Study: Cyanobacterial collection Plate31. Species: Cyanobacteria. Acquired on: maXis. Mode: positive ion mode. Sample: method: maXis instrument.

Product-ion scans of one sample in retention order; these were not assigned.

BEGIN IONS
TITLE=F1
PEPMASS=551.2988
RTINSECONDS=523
551.292 999
435.262 152
463.211 129
549.260 110
478.242 78
249.103 65
509.289 65
521.237 61
455.041 60
507.267 59
254.202 58
495.185 58
461.190 57
385.234 55
407.194 55
123.118 54
421.250 53
217.122 52
288.196 52
313.715 52
327.235 52
404.845 52
END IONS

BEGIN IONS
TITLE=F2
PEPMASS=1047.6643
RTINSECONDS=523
535.325 999
536.329 425
517.314 105
514.305 69
383.251 63
537.330 61
515.298 56
523.316 54
514.802 46
533.284 42
532.314 41
523.816 38
518.316 37
538.336 27
341.124 26
524.329 26
379.170 23
495.337 22
532.820 20
264.236 18
534.293 18
125.133 16
END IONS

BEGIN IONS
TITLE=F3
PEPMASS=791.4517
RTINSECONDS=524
416.224 999
791.447 834
533.281 703
495.334 523
398.213 464
514.807 371
514.307 311
417.229 302
399.217 291
523.306 291
174.090 275
263.238 232
534.284 217
523.814 200
373.239 196
515.313 191
496.333 178
438.305 173
366.240 162
380.198 155
459.230 152
321.097 149
END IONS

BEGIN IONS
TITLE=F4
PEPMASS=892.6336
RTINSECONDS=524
535.326 999
536.326 358
517.314 241
383.256 111
518.316 61
380.290 51
537.328 48
384.261 31
538.317 26
519.320 25
157.050 19
385.253 15
360.230 14
380.167 14
341.122 13
381.291 12
888.425 10
END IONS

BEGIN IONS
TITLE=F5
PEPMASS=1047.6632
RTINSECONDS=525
535.325 999
536.328 366
517.310 152
383.254 113
533.319 105
523.316 95
514.804 81
537.335 65
341.121 62
514.310 51
523.811 50
379.177 46
515.307 45
536.205 41
524.310 40
535.477 40
517.803 33
534.409 32
539.332 32
295.163 31
342.133 31
970.140 31
END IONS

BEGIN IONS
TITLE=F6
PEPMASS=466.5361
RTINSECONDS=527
466.534 999
464.313 364
345.273 57
171.117 52
240.264 50
203.115 49
457.771 49
346.728 46
137.115 45
221.099 45
131.089 44
153.061 43
243.289 43
319.274 42
337.039 42
224.116 41
240.173 41
95.089 40
294.234 40
456.890 40
163.043 39
163.119 39
END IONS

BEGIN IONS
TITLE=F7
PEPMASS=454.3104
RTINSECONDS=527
454.305 999
452.294 101
451.298 100
355.268 83
94.908 82
377.236 82
380.284 80
388.412 76
219.179 65
298.789 65
171.123 63
437.431 63
122.059 61
105.062 60
372.205 60
116.112 58
449.771 58
242.295 57
215.126 56
327.203 55
371.234 55
451.270 55
END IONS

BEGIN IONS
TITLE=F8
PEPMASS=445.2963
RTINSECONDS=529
445.292 999
339.224 138
443.335 131
377.246 124
156.094 119
189.097 116
346.316 109
340.122 100
443.308 100
441.285 96
195.139 93
382.333 89
405.217 89
109.100 84
301.229 84
347.317 84
417.374 82
286.226 81
124.988 79
265.247 79
191.947 77
230.125 77
END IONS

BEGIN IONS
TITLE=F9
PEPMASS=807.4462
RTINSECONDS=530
807.443 999
327.224 214
398.234 193
483.347 174
148.075 156
368.202 145
201.117 144
351.196 140
202.121 134
366.239 134
803.522 131
805.456 131
454.305 125
485.358 125
677.481 125
219.092 124
263.235 122
454.888 120
346.224 118
84.985 114
789.419 114
380.291 111
END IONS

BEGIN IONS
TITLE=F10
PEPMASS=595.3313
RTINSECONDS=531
595.325 999
593.275 412
533.251 250
592.265 158
532.243 151
567.294 141
421.243 113
522.298 112
461.230 98
460.212 94
534.253 89
474.263 81
479.251 69
462.227 62
536.316 60
577.541 53
269.154 51
531.223 48
518.328 46
508.293 43
566.276 43
377.256 42
END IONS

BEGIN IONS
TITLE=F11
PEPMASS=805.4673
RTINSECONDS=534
805.462 999
416.222 828
430.239 703
431.242 326
412.231 244
398.210 240
417.225 159
366.241 153
394.212 149
380.195 142
380.261 130
399.222 122
432.238 100
413.236 100
336.232 95
381.253 77
430.317 73
220.077 72
360.235 72
188.108 66
418.227 66
462.214 62
END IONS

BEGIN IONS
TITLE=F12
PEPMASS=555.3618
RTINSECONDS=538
555.360 999
283.263 267
301.203 257
265.252 193
174.089 162
387.279 132
553.322 130
553.220 127
552.365 125
99.915 111
149.132 107
291.197 107
298.193 107
271.272 103
158.105 101
195.172 101
553.176 101
240.172 99
402.325 99
125.133 97
553.382 97
142.058 95
END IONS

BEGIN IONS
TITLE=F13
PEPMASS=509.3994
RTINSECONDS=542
509.394 999
507.400 113
477.297 88
419.087 83
507.312 80
263.167 78
347.243 78
448.281 78
111.112 76
256.179 76
447.292 76
449.783 76
116.071 72
236.133 72
302.225 70
430.308 70
475.352 70
181.091 69
344.726 69
105.067 67
129.059 67
263.241 67
END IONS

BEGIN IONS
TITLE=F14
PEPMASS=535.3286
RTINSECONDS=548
535.326 999
517.313 251
383.260 200
157.047 120
384.262 99
265.245 90
215.086 87
518.321 82
532.350 66
410.333 65
105.069 62
158.145 61
267.082 60
224.104 59
430.305 59
533.541 56
533.807 56
341.846 55
447.213 55
254.085 54
367.303 54
213.079 53
END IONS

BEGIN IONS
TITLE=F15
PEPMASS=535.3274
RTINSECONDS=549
535.324 999
383.258 343
157.046 254
517.318 252
533.252 166
181.084 152
267.090 141
379.173 139
243.130 131
533.349 131
359.250 119
405.734 115
145.101 111
283.275 104
284.296 102
478.760 102
91.053 100
95.087 100
238.101 100
366.362 100
458.307 100
533.319 100
END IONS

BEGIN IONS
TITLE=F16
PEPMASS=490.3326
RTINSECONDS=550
490.328 999
408.332 155
451.316 128
409.331 104
448.150 65
349.873 59
117.057 55
297.904 55
341.010 55
299.129 54
242.196 52
160.055 51
199.123 51
487.376 51
169.118 50
176.977 50
194.103 50
242.278 50
362.398 50
442.786 49
474.868 49
488.826 49
END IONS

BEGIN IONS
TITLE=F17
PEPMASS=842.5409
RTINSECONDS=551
360.234 999
842.538 507
361.228 221
328.204 156
366.235 141
320.865 107
397.969 107
272.147 103
361.021 103
430.242 103
840.540 101
437.359 99
446.164 97
496.294 97
535.322 97
135.104 95
157.050 95
364.250 93
447.207 93
475.316 93
840.404 93
309.107 92
END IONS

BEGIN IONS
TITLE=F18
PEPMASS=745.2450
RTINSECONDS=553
745.243 999
376.228 175
417.220 134
416.222 132
693.338 124
265.137 122
294.108 120
376.182 120
349.223 118
158.970 112
159.118 112
220.073 112
494.578 112
217.031 108
255.094 108
483.356 108
166.032 106
249.137 104
398.217 104
577.814 104
701.187 104
383.147 102
END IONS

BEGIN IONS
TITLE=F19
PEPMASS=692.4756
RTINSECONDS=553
692.469 999
398.210 122
690.396 120
373.241 102
626.893 98
148.079 90
213.123 90
510.290 88
247.234 85
530.350 83
259.198 81
221.131 80
556.543 80
129.071 78
626.335 76
655.425 76
236.134 75
303.229 75
307.168 73
339.205 73
354.277 73
105.069 72
END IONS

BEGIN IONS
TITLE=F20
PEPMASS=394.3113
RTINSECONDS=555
394.307 999
140.048 148
145.100 113
392.314 101
374.662 93
355.289 85
376.109 82
183.050 81
328.237 81
169.106 79
323.692 79
123.116 78
126.984 78
183.121 78
327.223 77
102.103 74
212.154 74
339.217 70
350.861 70
100.952 68
310.211 68
374.160 68
END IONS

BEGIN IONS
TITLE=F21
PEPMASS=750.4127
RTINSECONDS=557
709.385 999
711.381 434
710.381 385
712.386 189
108.087 108
149.147 98
695.004 98
710.552 98
143.082 86
179.121 86
219.006 86
370.741 86
581.399 85
711.475 85
613.355 83
56.890 81
384.313 81
609.133 81
746.261 81
748.483 81
163.107 79
285.146 79
END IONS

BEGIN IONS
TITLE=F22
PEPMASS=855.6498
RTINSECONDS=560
439.319 999
855.645 340
440.319 316
441.273 164
442.277 107
457.329 97
441.320 91
852.531 77
365.314 56
360.234 52
442.322 49
458.314 48
441.414 46
436.327 45
436.906 44
175.039 43
581.349 43
657.816 42
853.495 41
211.134 40
224.103 40
436.827 40
END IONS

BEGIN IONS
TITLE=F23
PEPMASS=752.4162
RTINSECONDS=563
709.381 999
710.389 505
712.376 408
711.381 380
749.513 312
749.551 179
750.540 161
707.525 149
693.354 139
327.229 135
714.376 127
750.421 127
577.517 121
713.370 119
117.070 109
731.527 109
308.908 105
206.152 102
259.169 102
709.597 102
535.390 100
287.149 97
END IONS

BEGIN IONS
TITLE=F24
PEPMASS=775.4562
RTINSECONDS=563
775.451 999
432.199 94
366.242 85
368.201 50
434.194 49
300.139 33
352.211 30
336.220 29
367.247 27
376.224 26
178.112 26
220.076 24
295.167 24
466.945 23
706.620 23
309.075 22
527.242 22
767.509 22
178.075 21
195.033 21
398.208 21
627.865 21
END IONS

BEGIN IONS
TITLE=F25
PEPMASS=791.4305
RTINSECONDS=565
791.430 999
360.324 126
662.760 107
430.363 91
250.987 88
710.412 88
719.682 88
135.081 85
725.053 85
296.210 83
128.084 80
146.119 80
682.539 80
299.208 78
629.486 78
427.311 77
431.348 77
788.614 77
431.303 75
436.157 75
655.199 75
155.049 74
END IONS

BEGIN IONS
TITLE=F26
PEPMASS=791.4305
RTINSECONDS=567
791.422 999
788.458 111
789.444 90
787.466 83
788.425 83
723.387 71
788.448 64
294.209 58
227.182 57
93.050 54
233.131 52
663.400 51
721.894 50
243.154 49
382.299 49
157.050 48
198.971 47
149.134 46
227.083 46
271.172 46
281.170 46
316.296 46
END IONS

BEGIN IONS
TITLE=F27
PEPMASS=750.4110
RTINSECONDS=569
709.377 999
710.384 918
711.382 482
376.231 282
712.377 235
747.452 221
351.293 153
344.264 146
734.454 132
344.252 125
748.438 115
430.902 110
747.500 110
129.073 106
91.062 104
117.072 104
165.069 104
67.979 100
277.172 100
203.092 98
262.193 98
262.235 98
END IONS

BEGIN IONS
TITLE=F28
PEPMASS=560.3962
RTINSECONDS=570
560.396 999
108.074 79
557.324 61
558.525 58
151.137 54
211.155 51
222.964 51
207.948 47
450.320 47
186.048 46
294.948 46
168.964 45
407.087 45
481.006 45
554.438 45
557.220 45
181.105 44
451.246 44
217.198 43
305.232 43
425.131 43
463.765 43
END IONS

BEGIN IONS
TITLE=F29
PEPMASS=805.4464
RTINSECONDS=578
805.443 999
366.242 206
328.211 153
361.244 153
329.240 146
802.584 135
803.463 135
803.570 117
669.153 113
307.231 104
154.064 100
238.107 98
430.182 97
220.147 95
460.559 91
176.123 89
183.114 89
563.372 89
278.115 84
155.076 82
192.151 82
257.228 82
END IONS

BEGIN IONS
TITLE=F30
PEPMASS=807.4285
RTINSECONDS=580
807.424 999
432.199 292
366.241 198
805.434 113
360.239 105
368.204 89
398.214 87
464.181 72
367.239 71
431.191 71
804.524 68
399.211 66
805.526 63
787.423 53
361.242 52
434.206 45
336.250 40
385.192 40
181.084 37
380.193 37
805.538 36
148.079 35
END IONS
